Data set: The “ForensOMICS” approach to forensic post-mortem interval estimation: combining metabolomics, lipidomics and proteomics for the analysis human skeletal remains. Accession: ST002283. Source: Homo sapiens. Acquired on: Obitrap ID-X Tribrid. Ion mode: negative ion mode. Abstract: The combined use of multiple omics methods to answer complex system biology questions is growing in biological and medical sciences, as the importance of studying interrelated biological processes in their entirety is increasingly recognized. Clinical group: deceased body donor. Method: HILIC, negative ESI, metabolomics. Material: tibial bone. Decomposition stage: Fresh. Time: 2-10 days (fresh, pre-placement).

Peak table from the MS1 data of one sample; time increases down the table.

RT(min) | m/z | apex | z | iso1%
12.75 | 487.305 | 2.9e4 | - | -
12.76 | 530.368 | 5.4e4 | - | -
12.76 | 606.322 | 4.0e4 | 1 | 58
12.76 | 759.522 | 3.3e4 | - | -
12.76 | 650.366 | 2.9e4 | - | -
12.77 | 508.348 | 1.0e5 | - | -
12.77 | 564.818 | 3.9e4 | - | -
12.77 | 937.699 | 3.6e4 | - | -
12.77 | 496.831 | 3.4e4 | - | -
12.77 | 649.371 | 3.1e4 | - | -
12.78 | 644.849 | 1.3e5 | - | -
12.78 | 506.860 | 5.4e4 | - | -
12.78 | 684.423 | 4.0e4 | - | -
12.78 | 766.781 | 4.0e4 | - | -
12.78 | 774.805 | 3.8e4 | - | -
12.78 | 632.806 | 3.8e4 | - | -
12.78 | 447.907 | 3.2e4 | - | -
12.78 | 696.788 | 3.1e4 | - | -
12.78 | 982.676 | 3.1e4 | - | -
12.79 | 436.875 | 1.5e5 | - | -
12.79 | 588.895 | 7.5e4 | - | -
12.79 | 364.876 | 3.2e4 | - | -
12.80 | 374.905 | 1.1e5 | - | -
12.80 | 498.846 | 7.6e4 | - | -
12.80 | 370.885 | 5.9e4 | - | -
12.80 | 446.261 | 4.5e4 | - | -
12.80 | 489.285 | 3.6e4 | - | -
12.88 | 359.261 | 4.9e4 | - | -
13.01 | 492.897 | 4.0e4 | - | -
13.01 | 896.653 | 3.2e4 | - | -
13.02 | 945.645 | 8.8e4 | - | -
13.03 | 881.662 | 7.5e4 | 1 | 26
13.03 | 916.670 | 3.0e4 | - | -
13.05 | 894.649 | 7.5e4 | - | -
13.05 | 946.649 | 6.8e4 | 1 | 68
13.07 | 650.367 | 4.3e4 | - | -
13.07 | 798.592 | 3.8e4 | - | -
13.07 | 998.686 | 3.0e4 | - | -
13.10 | 895.653 | 6.0e4 | - | -
13.10 | 1109.854 | 3.1e4 | - | -
13.10 | 1006.797 | 2.9e4 | - | -
13.11 | 1027.686 | 3.2e4 | - | -
13.15 | 484.328 | 4.1e4 | - | -
13.17 | 977.757 | 1.4e5 | - | -
13.18 | 987.693 | 7.6e4 | - | -
13.18 | 937.699 | 4.6e4 | - | -
13.19 | 1110.857 | 3.4e4 | 1 | 78
13.19 | 989.696 | 3.3e4 | - | -
13.20 | 873.607 | 6.4e4 | 1 | 73
13.20 | 1049.797 | 6.0e4 | - | -
13.21 | 1051.797 | 4.9e4 | 1 | 53
13.22 | 979.672 | 1.1e5 | - | -
13.22 | 1091.844 | 7.2e4 | 1 | 81
13.22 | 936.696 | 6.5e4 | - | -
13.22 | 831.560 | 4.6e4 | 1 | 72
13.22 | 938.700 | 3.2e4 | - | -
13.23 | 978.760 | 1.1e5 | 1 | 94
13.23 | 988.695 | 5.5e4 | - | -
13.23 | 981.674 | 4.8e4 | - | -
13.23 | 1094.844 | 4.1e4 | 1 | 46
13.23 | 825.584 | 4.0e4 | - | -
13.26 | 912.678 | 1.0e5 | 1 | 40
13.26 | 980.675 | 9.2e4 | - | -
13.26 | 1050.799 | 5.2e4 | - | -
13.26 | 1069.729 | 3.6e4 | - | -
13.44 | 688.390 | 5.2e4 | - | -
13.44 | 1068.737 | 3.0e4 | - | -
13.53 | 936.697 | 7.4e4 | - | -
13.56 | 502.854 | 3.0e4 | - | -
13.60 | 988.695 | 6.9e4 | - | -
13.60 | 923.709 | 6.2e4 | - | -
13.60 | 937.700 | 5.9e4 | 1 | 72
13.62 | 1070.730 | 3.0e4 | - | -
13.65 | 566.901 | 3.2e4 | - | -
13.66 | 377.299 | 2.9e4 | - | -
13.67 | 913.678 | 4.2e4 | 1 | 38
13.67 | 709.361 | 2.9e4 | - | -
13.68 | 628.799 | 3.2e4 | - | -
13.69 | 989.695 | 3.3e4 | - | -
13.70 | 987.693 | 8.6e4 | - | -
13.70 | 1109.854 | 4.2e4 | - | -
13.71 | 946.650 | 2.9e4 | - | -
13.78 | 1077.833 | 5.9e4 | - | -
13.84 | 1067.808 | 2.9e4 | - | -
13.88 | 978.760 | 1.4e5 | 1 | 85
13.97 | 1078.837 | 4.8e4 | 1 | 68
14.02 | 980.760 | 6.8e4 | - | -
14.05 | 502.849 | 2.9e4 | - | -
14.06 | 1120.883 | 7.4e4 | - | -
14.10 | 1056.776 | 3.6e4 | 1 | 45
14.13 | 1055.774 | 3.9e4 | - | -
14.13 | 946.649 | 3.8e4 | - | -
14.19 | 1119.880 | 1.0e5 | - | -
14.19 | 1121.884 | 4.7e4 | 1 | 54
14.19 | 981.760 | 3.3e4 | - | -
14.19 | 798.424 | 2.9e4 | - | -
14.23 | 1111.855 | 3.8e4 | - | -
14.46 | 1110.856 | 3.9e4 | - | -
14.49 | 502.849 | 3.0e4 | - | -
